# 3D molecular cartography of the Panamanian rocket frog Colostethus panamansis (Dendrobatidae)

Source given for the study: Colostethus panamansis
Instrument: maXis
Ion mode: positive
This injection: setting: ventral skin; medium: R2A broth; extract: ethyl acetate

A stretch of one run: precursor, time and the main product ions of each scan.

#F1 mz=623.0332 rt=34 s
125.9911=5  287.9466=5  289.9425=5  290.9254=4  331.9529=11  351.9578=8  393.9700=16  413.9780=12  415.9731=12  455.9887=15  457.9861=5  475.9928=17  477.9892=33  540.0067=88  541.0097=10  558.0165=29  559.0226=4  623.0327=100

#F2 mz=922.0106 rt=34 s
146.0551=4  174.8596=3  335.8751=3  349.4013=3  380.2364=3  426.1519=3  622.0243=10  677.9777=7  678.9568=4  772.7997=3  779.0651=4  922.0051=100

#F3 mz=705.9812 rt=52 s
158.9672=5  191.0660=6  200.9525=8  226.9514=100  232.8956=4  242.9282=6  254.8796=5  258.8967=9  279.9011=6  294.9379=14  362.9302=18  498.8984=6  499.9083=6  537.9979=5  602.0235=13  622.0385=12  645.0048=5  705.9888=8

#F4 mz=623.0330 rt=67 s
289.9435=6  331.9528=8  351.9602=6  353.9554=4  373.9645=4  393.9697=21  413.9771=11  415.9729=13  455.9865=15  457.9833=6  475.9949=16  477.9897=35  478.9910=5  540.0056=87  541.0073=10  558.0167=29  623.0320=100

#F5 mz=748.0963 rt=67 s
127.0732=100  128.0705=7  129.0641=12  180.0014=5  326.1163=6  373.9879=7  389.9500=5  525.4529=8  551.8267=6  600.9226=5  622.0287=35  623.0341=6  666.7690=7  693.9595=8

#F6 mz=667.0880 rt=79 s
276.0039=2  325.1195=3  329.9512=2  344.7921=2  455.9794=3  475.9911=3  477.9912=6  517.0051=2  540.0110=10  548.7471=3  558.0286=4  560.2311=3  621.8857=3  621.9714=3  622.0344=100  623.0269=19

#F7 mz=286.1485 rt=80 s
112.0883=10  129.1061=12  137.0598=9  155.0807=12  155.0986=17  168.1005=9  181.0974=100  182.1012=11  209.0900=42  210.0943=14  227.1017=66  228.1107=11  240.9578=20  241.1261=9  258.9732=18  259.9756=10  269.1305=12  286.1505=39

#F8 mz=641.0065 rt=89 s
288.9815=30  315.9947=43  458.8176=29  556.8550=27  563.7108=32  602.0197=100  603.0114=34

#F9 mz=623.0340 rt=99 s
287.9464=5  289.9435=6  290.9263=4  331.9545=11  351.9613=7  373.9646=5  393.9702=18  413.9769=12  415.9711=13  455.9881=17  457.9828=5  475.9935=24  477.9904=33  478.9890=5  540.0057=94  541.0106=12  558.0185=30  623.0322=100

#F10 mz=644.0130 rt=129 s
372.4292=3  494.6562=3  524.7469=4  552.4723=4  602.0301=10  644.0118=100

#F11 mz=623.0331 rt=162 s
287.9458=4  289.9431=6  291.9393=4  329.9561=4  331.9531=9  351.9603=8  393.9706=19  413.9789=11  415.9732=10  455.9888=16  457.9827=5  475.9934=15  477.9911=30  540.0057=80  541.0102=10  558.0168=23  623.0326=100

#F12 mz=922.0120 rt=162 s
471.1894=3  740.5409=3  772.9627=3  789.9747=5  922.0142=100

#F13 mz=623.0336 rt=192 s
289.9452=6  329.9574=4  331.9553=9  351.9603=8  353.9552=5  393.9701=19  395.9672=5  413.9752=14  415.9732=11  455.9880=16  475.9960=21  477.9893=26  478.9842=4  540.0057=85  541.0095=10  558.0160=27  559.0196=6  623.0323=100

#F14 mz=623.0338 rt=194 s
269.9341=4  287.9468=5  289.9450=4  290.9257=4  331.9544=9  351.9601=7  393.9700=21  413.9760=11  415.9715=10  455.9867=16  457.9838=5  475.9933=19  477.9884=33  478.9876=5  540.0057=86  541.0097=11  558.0148=29  623.0317=100

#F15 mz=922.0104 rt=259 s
622.0219=5  791.6268=5  922.0091=100

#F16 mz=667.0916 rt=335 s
540.0050=11  622.0309=100  622.3645=2  623.0298=12  624.0332=4  625.0288=2

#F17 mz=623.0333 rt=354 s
269.9387=4  287.9476=4  289.9423=8  331.9540=10  351.9600=6  393.9698=18  413.9762=12  415.9723=11  455.9872=18  457.9828=6  475.9934=18  477.9897=31  540.0055=82  541.0092=10  558.0155=27  559.0187=4  623.0329=100

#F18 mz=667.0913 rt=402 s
303.8702=2  331.9564=2  341.0050=2  475.9910=7  503.7819=2  513.1295=2  536.8788=2  540.0045=13  558.0114=5  622.0283=100  623.0339=14  659.4846=3

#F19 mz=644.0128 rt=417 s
367.8058=4  466.9675=5  503.7343=4  534.7455=4  602.0266=10  644.0095=100

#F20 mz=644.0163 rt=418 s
400.8108=3  436.7418=4  493.8916=4  514.9713=3  518.0060=4  602.0181=5  640.9680=3  644.0126=100

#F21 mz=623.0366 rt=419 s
125.9908=4  289.9429=7  331.9528=10  351.9589=8  353.9535=4  393.9691=17  413.9759=9  415.9719=10  455.9869=16  457.9789=6  475.9945=17  477.9883=29  478.9897=4  540.0046=83  541.0078=8  558.0154=28  559.0151=4  623.0306=100

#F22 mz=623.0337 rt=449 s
287.9474=5  289.9419=5  331.9539=10  351.9601=9  353.9557=4  393.9702=25  395.9665=4  413.9773=16  415.9734=12  455.9857=18  457.9833=5  475.9927=24  477.9887=35  478.9896=4  540.0055=86  541.0095=10  558.0162=29  623.0319=100

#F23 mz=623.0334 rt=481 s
287.9477=6  289.9426=9  290.9255=7  331.9529=15  333.9539=6  351.9587=10  353.9543=6  393.9708=24  395.9682=6  413.9745=18  415.9719=18  455.9888=26  475.9922=27  477.9896=42  540.0043=100  541.0086=14  558.0164=36  623.0322=92

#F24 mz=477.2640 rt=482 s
147.1180=6  191.1085=9  218.0741=4  219.0984=4  236.1269=6  294.1678=21  295.1722=7  339.2344=5  386.2071=11  414.1856=11  415.2051=4  430.1865=6  432.2084=100  433.2123=22  434.2024=7  459.2446=4  460.2574=5  477.2619=88

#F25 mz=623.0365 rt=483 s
287.9463=5  289.9453=5  331.9536=11  351.9586=9  353.9570=5  373.9636=5  393.9692=23  395.9669=5  413.9789=12  415.9727=15  455.9866=21  457.9824=6  475.9938=21  477.9891=41  540.0065=90  541.0092=11  558.0146=29  623.0311=100

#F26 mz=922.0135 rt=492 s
155.9730=8  264.1266=14  300.1297=7  339.1999=7  360.8083=7  451.9639=6  490.4713=8  539.6357=6  543.0909=6  550.1475=7  622.0227=13  669.1284=11  678.1084=7  764.7922=6  796.0240=7  808.2712=8  919.4630=8  922.0071=100

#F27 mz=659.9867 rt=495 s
120.0808=6  143.1206=13  155.0139=6  187.1077=6  217.1274=9  218.1346=10  245.1121=100  246.1166=8  268.1653=16  269.1635=8  288.1711=10  293.0618=7  392.1846=6  415.2347=6  489.2247=12  490.2331=9  560.2664=7  602.0157=9

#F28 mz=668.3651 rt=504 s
166.0169=3  182.1413=3  212.1023=9  213.1212=4  229.1558=21  250.9435=4  286.0055=3  326.1750=3  327.1675=3  333.9526=5  389.8030=3  402.2201=4  416.9578=4  440.2563=3  455.9884=5  540.0224=4  622.0300=100  623.0289=11

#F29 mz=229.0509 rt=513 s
125.0710=28  126.0726=2  153.1006=11  179.0825=3  181.0975=100  182.1008=11  201.9229=3  202.9645=3

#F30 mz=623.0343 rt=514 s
287.9449=5  289.9431=6  290.9250=4  331.9543=15  351.9610=6  353.9577=5  393.9702=20  413.9775=13  415.9723=12  455.9861=18  457.9807=5  475.9940=17  477.9878=36  478.9861=5  540.0068=100  541.0099=9  558.0181=30  623.0322=97

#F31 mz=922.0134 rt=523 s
211.0961=5  260.1055=5  317.8967=5  338.9570=6  418.1557=5  424.1959=5  454.9890=5  478.4971=7  483.1100=5  488.0293=5  490.0200=6  534.3671=5  550.3889=7  622.0498=10  644.0073=5  684.7371=5  720.3506=7  922.0129=100

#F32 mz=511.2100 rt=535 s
163.1016=7  181.1034=7  208.1024=9  220.1414=8  221.0599=6  226.0262=18  233.1210=8  264.8994=7  279.0896=9  297.1915=8  301.0713=100  302.0745=20  303.0752=14  304.0739=11  335.2052=7  378.2721=7  428.0251=7  509.1848=7

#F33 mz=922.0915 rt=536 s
139.0833=4  176.0407=5  190.8502=7  237.1046=7  239.1249=5  256.8695=5  264.0621=5  267.1105=16  268.1211=5  301.0737=100  302.0782=14  303.0732=13  321.1246=14  436.9655=5  609.6091=5  619.7598=5  759.7420=5  863.9230=5

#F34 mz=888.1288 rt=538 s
147.0470=8  267.1100=63  268.1129=10  321.0875=11  379.8669=8  402.0142=8  419.0206=11  420.0323=8  460.3828=9  483.7718=8  506.0689=9  528.5305=9  534.0950=12  591.5875=8  644.0089=100  646.0070=8  769.1734=8  832.7205=8

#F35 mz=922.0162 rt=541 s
173.0957=7  267.1168=6  301.0746=14  302.0742=7  306.1192=28  307.1263=6  369.3054=7  410.8103=6  485.0367=6  485.1371=6  531.7251=7  551.2267=11  644.0176=14  666.1132=6  695.0660=8  697.2794=8  789.9945=12  922.0143=100

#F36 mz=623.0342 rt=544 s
269.9366=5  274.9323=5  287.9468=5  289.9436=8  291.9404=5  331.9534=11  351.9586=10  393.9709=21  413.9763=14  415.9741=13  455.9884=19  457.9838=5  475.9939=23  477.9889=42  540.0066=94  541.0125=13  558.0171=35  623.0336=100

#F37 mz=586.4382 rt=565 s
205.0345=7  235.1163=39  237.1773=8  283.0478=7  296.3319=7  325.1518=7  338.0840=7  339.1814=8  341.0262=8  357.2534=7  433.3513=7  451.8878=7  473.4384=7  558.0255=17  569.3876=8  574.3271=8  583.3295=7  586.4384=100

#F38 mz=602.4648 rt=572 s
120.0535=3  180.1743=2  185.1265=3  205.1530=3  215.0764=3  223.1562=3  224.1548=3  234.1302=4  244.0827=3  251.1490=32  252.1546=4  382.0785=3  389.9324=3  461.3766=3  585.2901=3  585.4299=11  586.4279=3  602.4651=100

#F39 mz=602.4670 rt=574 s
127.0717=4  142.9378=4  178.1694=4  181.1628=5  188.0720=4  207.1865=4  223.1862=4  232.0693=4  239.1156=4  241.0651=4  251.1509=22  430.0906=4  457.1182=4  493.2449=5  540.8954=4  586.4333=6  600.4072=5  602.4620=100

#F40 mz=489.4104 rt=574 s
120.0893=11  125.1305=6  217.0424=7  254.9575=8  267.0739=6  283.9385=9  284.1163=7  285.0380=6  329.0675=7  343.2993=6  349.1052=6  360.0677=7  369.2935=8  426.3380=10  444.3517=100  445.3555=43  446.3368=8  446.3583=9

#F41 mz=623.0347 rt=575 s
269.9389=5  289.9437=7  291.9388=5  331.9550=10  333.9472=4  351.9634=7  353.9570=5  393.9692=18  413.9792=12  415.9730=13  455.9861=21  457.9860=5  475.9952=23  477.9893=33  540.0070=88  541.0125=11  558.0180=31  623.0320=100

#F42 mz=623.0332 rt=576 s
269.9347=6  287.9478=5  289.9407=8  331.9545=13  351.9599=8  353.9570=5  393.9717=23  413.9749=14  415.9757=11  455.9882=20  457.9823=7  475.9921=22  477.9888=34  478.9915=7  540.0063=94  541.0081=15  558.0174=33  623.0315=100

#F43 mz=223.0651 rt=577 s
120.0336=41  128.0166=36  133.0184=45  133.1066=35  141.0648=35  169.0333=52  189.9607=40  191.0018=66  192.0045=49  194.2417=36  203.9324=43  207.0354=100  209.0023=50

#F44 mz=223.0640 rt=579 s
108.9557=29  135.0789=32  151.0292=27  159.0782=27  162.0917=23  166.0674=23  179.0638=32  186.9350=31  191.0020=100  192.9950=27  204.9410=23  207.0339=89  209.0215=51  211.0078=27  215.9819=26  223.0612=28

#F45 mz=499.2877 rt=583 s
106.9482=7  152.9370=5  210.1927=7  220.9920=5  226.9207=6  244.9536=5  249.1474=5  255.1189=5  263.1202=5  266.1620=5  280.2928=5  297.1843=7  311.1146=7  316.1460=6  334.2467=7  380.2714=6  456.3605=8  499.2890=100

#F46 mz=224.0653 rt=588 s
105.0689=51  107.0501=25  116.9700=30  127.0026=24  133.9748=24  143.0044=24  162.9317=31  169.0393=24  170.0311=41  190.1395=48  191.0034=86  202.9537=38  207.0354=62  208.9824=27  209.0122=100  210.0127=43  211.0089=58

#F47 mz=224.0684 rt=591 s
107.0842=25  114.9591=23  117.0556=24  121.0859=24  137.0697=22  151.0288=24  163.9688=22  191.0027=89  192.0058=44  205.1307=23  207.0333=80  207.1150=25  209.0116=100

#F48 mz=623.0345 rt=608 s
289.9443=4  290.9310=4  331.9565=7  351.9601=5  353.9591=5  393.9692=16  395.9663=5  413.9764=10  415.9730=11  455.9888=16  457.9839=6  475.9912=19  477.9883=31  478.9906=4  540.0055=87  541.0081=10  558.0170=26  623.0316=100

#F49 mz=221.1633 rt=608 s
125.0815=16  145.1026=23  151.0362=18  190.9986=83  192.1359=17  198.9413=15  207.0339=48  209.0141=100  210.9832=16  214.9812=31

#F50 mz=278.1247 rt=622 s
99.0434=7  107.0859=9  123.0822=8  123.1147=11  165.0279=12  179.1025=39  180.1125=11  196.0392=28  197.0482=6  198.0961=7  219.1320=15  221.1766=6  223.8934=7  232.0272=5  235.1400=11  235.1679=100  237.1720=12  251.0718=6

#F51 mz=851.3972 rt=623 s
217.1566=6  229.0494=5  239.1174=6  245.1146=6  275.0526=6  277.1733=7  295.1024=6  329.1635=6  411.1636=6  437.1913=100  437.9370=5  438.1979=28  449.3140=6  455.2040=11  648.0128=5  701.0933=6  754.7991=7  808.0025=6

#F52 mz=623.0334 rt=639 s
269.9356=8  289.9424=6  311.9431=6  331.9502=14  333.9509=7  351.9609=8  393.9698=25  413.9773=15  415.9730=22  455.9884=20  475.9946=32  477.9883=38  478.9897=5  540.0065=100  541.0099=11  558.0167=36  559.0225=6  623.0323=100

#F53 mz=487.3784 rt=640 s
111.0534=5  136.0616=100  136.0944=4  137.0429=17  142.1195=4  150.9901=5  167.1369=6  173.0931=5  183.0681=5  197.0176=4  203.1377=5  277.0345=4  317.2885=4  335.2945=5  444.3520=13  445.3515=4  471.3207=7  487.3746=16

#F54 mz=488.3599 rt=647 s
95.0846=4  107.0887=4  123.0852=3  127.1132=3  131.0364=4  137.0466=100  137.1180=4  138.0473=5  167.1436=3  212.1672=8  258.0433=3  293.2525=3  335.2888=8  443.2546=4  444.3527=4  471.3328=43  472.3383=12  488.3607=5

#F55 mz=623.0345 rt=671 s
269.9366=6  289.9457=6  291.9406=6  331.9529=11  352.9460=7  354.9431=6  393.9702=25  395.9644=6  413.9763=18  415.9723=11  455.9884=20  457.9758=7  475.9946=25  477.9882=49  540.0056=96  541.0117=16  558.0198=35  623.0319=100

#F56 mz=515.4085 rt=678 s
109.1031=6  123.0784=5  152.0181=3  164.0926=100  165.0962=12  166.1025=2  167.1012=3  228.0704=3  236.9616=4  255.1461=2  256.2709=3  272.7231=3  283.2637=6  309.1732=3  335.2956=5  351.0624=3  459.0082=3  515.4080=16

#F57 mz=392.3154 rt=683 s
98.0740=6  111.0475=9  123.1175=9  151.1506=7  164.1149=6  182.1171=6  193.0156=7  229.0429=6  236.2457=7  237.1494=6  250.1793=30  264.1923=39  265.2223=6  347.2973=6  375.2438=6  375.2992=7  390.2941=27  392.3117=100

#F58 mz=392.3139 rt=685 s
111.1170=8  149.0224=8  164.0756=7  176.0878=7  227.0186=7  229.0915=6  235.1176=8  236.1647=7  250.1862=17  264.1922=25  291.1858=6  299.0466=7  329.2692=7  330.2351=8  333.2337=6  390.2737=11  390.3021=8  392.3134=100

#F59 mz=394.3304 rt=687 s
109.1010=5  173.1360=5  192.1406=6  195.0935=5  198.1413=5  204.1793=7  233.2775=6  236.1633=33  250.1797=14  281.2146=5  333.2082=5  334.2123=6  336.2245=7  347.1060=5  375.2010=5  392.2450=9  392.3095=100  394.3308=90

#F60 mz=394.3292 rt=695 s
127.0398=1  165.0861=1  190.1250=1  218.1968=1  226.0993=1  228.0451=1  280.1092=1  305.1177=1  309.1829=1  332.1523=1  334.3176=1  335.2029=1  336.2270=2  362.1819=1  374.3134=1  392.2388=1  392.3127=19  394.3274=100

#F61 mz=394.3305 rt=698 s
150.0941=6  177.1657=7  188.9793=6  249.1428=6  276.1632=6  281.1729=6  291.1744=8  301.1073=6  307.2404=9  311.1974=6  327.2515=5  334.2936=5  336.2207=7  357.1496=9  365.2444=5  375.3128=7  392.2861=10  394.3247=100

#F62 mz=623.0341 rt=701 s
245.9345=4  269.9397=4  289.9451=4  291.9377=4  331.9534=6  333.9510=5  351.9591=8  393.9698=19  395.9653=4  413.9776=8  415.9701=10  455.9884=16  475.9930=20  477.9882=23  540.0060=92  541.0109=11  558.0189=31  623.0313=100

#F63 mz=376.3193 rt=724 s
97.0630=4  111.0701=5  154.0266=4  159.0242=5  177.1076=4  194.9858=5  235.1302=4  265.0970=5  271.1991=4  293.1613=4  298.2397=5  305.2758=5  315.1151=4  318.2047=4  348.1700=4  374.2362=6  374.3099=6  376.3196=100

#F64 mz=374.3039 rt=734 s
101.0648=5  113.0570=4  119.0886=4  121.0996=5  158.1031=5  167.0990=4  169.1307=4  205.0226=4  207.2120=5  218.1335=4  229.0015=4  229.0713=4  241.1676=4  248.0976=4  263.1474=4  287.1460=4  287.1955=4  374.3030=100

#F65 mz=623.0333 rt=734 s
289.9397=7  331.9510=13  333.9455=7  351.9647=8  353.9628=5  393.9677=15  413.9783=8  415.9729=14  455.9854=12  475.9907=21  476.9895=5  477.9883=28  478.9907=11  540.0076=100  541.0133=7  558.0140=28  620.4108=4  623.0322=94

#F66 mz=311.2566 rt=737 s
109.1047=18  112.0790=6  123.0789=6  149.0682=6  164.1077=9  168.0864=8  179.0656=8  191.0522=10  200.0631=7  205.1384=7  210.1130=11  225.1291=12  266.1455=7  268.1527=9  281.1853=7  292.1181=6  309.3191=8  311.2542=100

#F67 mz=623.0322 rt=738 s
290.9294=7  311.9456=5  329.9514=6  331.9500=12  351.9630=8  393.9722=13  411.9767=7  413.9777=16  415.9690=17  455.9893=15  475.9933=18  477.9896=34  478.9994=9  540.0063=81  541.0189=8  558.0203=27  559.0195=6  623.0319=100

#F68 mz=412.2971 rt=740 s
376.3170=100  377.3199=24  378.3281=2

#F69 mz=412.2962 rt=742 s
376.3171=100  377.3196=21  378.3166=2  412.2995=3

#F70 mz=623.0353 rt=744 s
267.1584=5  289.9424=6  309.9521=6  311.9459=4  331.9531=7  351.9590=7  393.9749=12  413.9730=7  415.9733=11  455.9889=18  475.9927=18  477.9880=22  539.9539=4  540.0060=77  541.0038=8  558.0114=26  559.0327=9  623.0316=100

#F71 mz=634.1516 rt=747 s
149.0455=10  223.0593=25  224.0650=24  225.0577=17  227.0398=16  285.0153=12  286.0076=16  288.0067=16  299.0581=23  300.0607=12  301.0580=26  355.0689=15  356.0714=17  357.0663=47  358.0701=27  359.0618=16  361.0271=15  634.1521=100

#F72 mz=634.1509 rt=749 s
123.0411=20  191.1653=15  205.0489=15  223.0697=18  225.0638=46  268.9790=23  287.9890=24  300.0634=31  301.0579=35  355.0648=32  356.0695=35  357.0748=41  359.0729=16  362.0293=23  375.0746=19  376.0698=17  631.5281=16  634.1484=100

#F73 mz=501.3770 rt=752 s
99.0834=5  138.9066=4  151.1503=4  177.0842=4  189.1241=3  193.0242=3  193.0819=4  197.0779=4  235.1559=4  237.1122=4  242.2456=4  309.1544=4  363.8937=3  401.2262=4  437.2434=5  441.2908=4  445.3600=4  501.3760=100

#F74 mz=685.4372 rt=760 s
196.1774=1  223.0616=2  283.1245=1  286.0872=1  319.2441=1  324.3266=1  339.1794=2  496.2698=2  551.3190=1  552.3259=2  569.1147=1  608.4017=1  609.3840=4  665.4499=1  682.2841=3  683.2690=1  683.5217=1  685.4348=100
